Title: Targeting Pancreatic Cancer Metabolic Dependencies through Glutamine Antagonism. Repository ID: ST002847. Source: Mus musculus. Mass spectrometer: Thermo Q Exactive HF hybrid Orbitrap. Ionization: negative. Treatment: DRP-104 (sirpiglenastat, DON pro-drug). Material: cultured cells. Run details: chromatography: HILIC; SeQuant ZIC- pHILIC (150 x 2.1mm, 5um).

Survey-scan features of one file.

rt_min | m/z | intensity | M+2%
0.05 | 121.8937 | 7.2e4 | -
0.05 | 121.8492 | 7.1e4 | -
0.12 | 96.0076 | 2.0e5 | -
0.12 | 305.2479 | 1.9e5 | -
0.12 | 113.0345 | 1.9e5 | -
0.12 | 95.9788 | 1.9e5 | -
0.12 | 91.0365 | 1.8e5 | -
0.12 | 136.0397 | 1.8e5 | -
0.12 | 163.0607 | 1.8e5 | -
0.12 | 136.0390 | 1.7e5 | -
0.12 | 110.0235 | 1.7e5 | -
0.12 | 156.0406 | 1.7e5 | -
0.12 | 135.0436 | 1.7e5 | -
0.12 | 131.0335 | 1.7e5 | -
0.12 | 165.0186 | 1.6e5 | -
0.12 | 185.1174 | 1.6e5 | -
0.12 | 139.0501 | 1.6e5 | -
0.12 | 116.0341 | 1.6e5 | -
0.12 | 121.8969 | 1.6e5 | -
0.12 | 142.0495 | 1.6e5 | -
0.12 | 239.1391 | 1.5e5 | -
0.12 | 164.0705 | 1.5e5 | -
0.12 | 151.0505 | 1.5e5 | -
0.12 | 113.0231 | 1.4e5 | -
0.12 | 121.8298 | 1.4e5 | -
0.12 | 121.9185 | 1.4e5 | -
0.12 | 150.0553 | 1.3e5 | -
0.12 | 77.9770 | 1.3e5 | -
0.12 | 295.2274 | 1.3e5 | -
0.12 | 330.9985 | 1.3e5 | -
0.12 | 271.2274 | 1.3e5 | -
0.12 | 96.9761 | 1.3e5 | -
0.12 | 137.0230 | 1.2e5 | -
0.12 | 130.0496 | 1.2e5 | -
0.12 | 125.8989 | 1.2e5 | -
0.12 | 108.0439 | 1.2e5 | -
0.12 | 158.1254 | 1.2e5 | -
0.12 | 238.1075 | 1.2e5 | -
0.12 | 155.0816 | 1.2e5 | -
0.12 | 248.9723 | 1.2e5 | -
0.12 | 185.1541 | 1.1e5 | -
0.12 | 185.0810 | 1.1e5 | -
0.12 | 309.2791 | 1.1e5 | -
0.12 | 192.1023 | 1.1e5 | -
0.12 | 83.0126 | 1.1e5 | -
0.12 | 97.0280 | 1.1e5 | -
0.12 | 145.0856 | 1.1e5 | -
0.12 | 144.0656 | 1.1e5 | -
0.12 | 151.0385 | 1.1e5 | -
0.12 | 205.1589 | 1.0e5 | -
0.12 | 277.1437 | 1.0e5 | -
0.12 | 213.1489 | 1.0e5 | -
0.12 | 174.0983 | 1.0e5 | -
0.12 | 173.1171 | 1.0e5 | -
0.12 | 213.1850 | 1.0e5 | -
0.12 | 102.0182 | 1.0e5 | -
0.12 | 173.0448 | 9.9e4 | -
0.12 | 121.0526 | 9.9e4 | -
0.12 | 164.0344 | 9.4e4 | -
0.12 | 231.0050 | 9.4e4 | -
0.12 | 78.0218 | 9.4e4 | -
0.12 | 138.0183 | 9.3e4 | -
0.12 | 155.0450 | 9.2e4 | -
0.12 | 127.0387 | 9.2e4 | -
0.12 | 199.1328 | 8.9e4 | -
0.12 | 173.0812 | 8.9e4 | -
0.12 | 169.0861 | 8.8e4 | -
0.12 | 140.0707 | 8.7e4 | -
0.12 | 193.0713 | 8.7e4 | -
0.12 | 77.9993 | 8.5e4 | -
0.12 | 161.0346 | 8.4e4 | -
0.12 | 201.1124 | 8.1e4 | -
0.12 | 98.9654 | 8.0e4 | -
0.12 | 138.0549 | 7.9e4 | -
0.12 | 183.1018 | 7.9e4 | -
0.12 | 172.1415 | 7.7e4 | -
0.12 | 242.1751 | 7.6e4 | -
0.12 | 77.9886 | 7.6e4 | -
0.12 | 117.0180 | 7.6e4 | -
0.12 | 100.0390 | 7.5e4 | -
0.12 | 155.0706 | 7.5e4 | -
0.12 | 209.1174 | 7.4e4 | -
0.12 | 78.0231 | 7.4e4 | -
0.12 | 153.0292 | 7.3e4 | -
0.12 | 113.0593 | 7.1e4 | -
0.12 | 158.0815 | 7.1e4 | -
0.12 | 295.2635 | 7.1e4 | -
0.12 | 121.8846 | 7.1e4 | -
0.12 | 99.0074 | 7.0e4 | -
0.12 | 487.6724 | 6.8e4 | -
0.12 | 170.0815 | 6.8e4 | -
0.12 | 141.0547 | 6.7e4 | -
0.12 | 141.0653 | 6.7e4 | -
0.12 | 152.0342 | 6.6e4 | -
0.12 | 139.0137 | 6.6e4 | -
0.12 | 152.0455 | 6.6e4 | -
0.12 | 293.1746 | 6.6e4 | -
0.12 | 165.0664 | 6.6e4 | -
0.12 | 327.2320 | 6.6e4 | -
0.12 | 159.1012 | 6.5e4 | -
